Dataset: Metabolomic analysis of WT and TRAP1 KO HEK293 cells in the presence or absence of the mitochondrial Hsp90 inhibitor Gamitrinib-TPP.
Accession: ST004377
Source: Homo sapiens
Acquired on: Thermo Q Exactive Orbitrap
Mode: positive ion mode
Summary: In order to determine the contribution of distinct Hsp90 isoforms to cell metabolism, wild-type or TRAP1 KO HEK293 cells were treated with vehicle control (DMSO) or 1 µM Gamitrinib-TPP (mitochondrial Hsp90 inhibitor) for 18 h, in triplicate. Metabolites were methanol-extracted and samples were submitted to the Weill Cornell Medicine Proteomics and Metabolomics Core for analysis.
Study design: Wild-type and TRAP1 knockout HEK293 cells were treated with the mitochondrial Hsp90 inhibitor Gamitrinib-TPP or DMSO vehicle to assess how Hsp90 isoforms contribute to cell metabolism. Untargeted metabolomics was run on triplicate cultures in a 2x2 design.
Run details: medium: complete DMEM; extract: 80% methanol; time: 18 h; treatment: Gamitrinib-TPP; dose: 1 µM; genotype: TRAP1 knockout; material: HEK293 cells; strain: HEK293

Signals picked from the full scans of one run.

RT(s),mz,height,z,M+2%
690,428.179,2.1e5,1,-
690,263.049,2.1e5,-,-
690,162.022,1.5e5,-,-
690,291.065,1.3e5,-,-
690,820.223,1.2e5,1,-
690,842.204,6.6e4,-,-
690,799.242,5.8e4,-,-
690,142.032,5.1e4,-,-
690,346.036,2.5e4,-,-
691,171.095,1.1e5,-,-
691,463.126,1.0e5,-,-
691,108.081,8.4e4,-,-
691,172.116,5.3e4,-,-
691,80.973,2.4e4,-,-
691,116.118,1.8e4,-,-
692,529.113,1.4e5,-,-
692,389.121,1.2e5,-,-
692,258.110,7.9e4,-,-
692,98.984,7.6e4,-,-
692,613.158,5.7e4,-,-
692,551.123,5.6e4,-,-
692,399.075,5.5e4,-,-
693,166.026,1.6e5,-,-
693,296.117,7.4e4,-,-
693,126.091,6.3e4,-,-
693,298.096,6.0e4,-,-
693,134.081,5.7e4,-,-
693,79.021,5.7e4,-,-
693,124.039,5.4e4,-,-
695,74.096,2.1e5,-,-
695,272.171,8.0e4,-,-
695,331.126,7.8e4,-,-
695,198.209,6.7e4,-,-
695,175.072,5.6e4,-,-
695,164.074,3.2e4,-,-
695,120.056,2.2e4,-,-
696,348.044,1.6e5,-,-
696,347.051,1.5e5,-,-
696,405.198,6.9e4,-,-
696,116.107,6.4e4,-,-
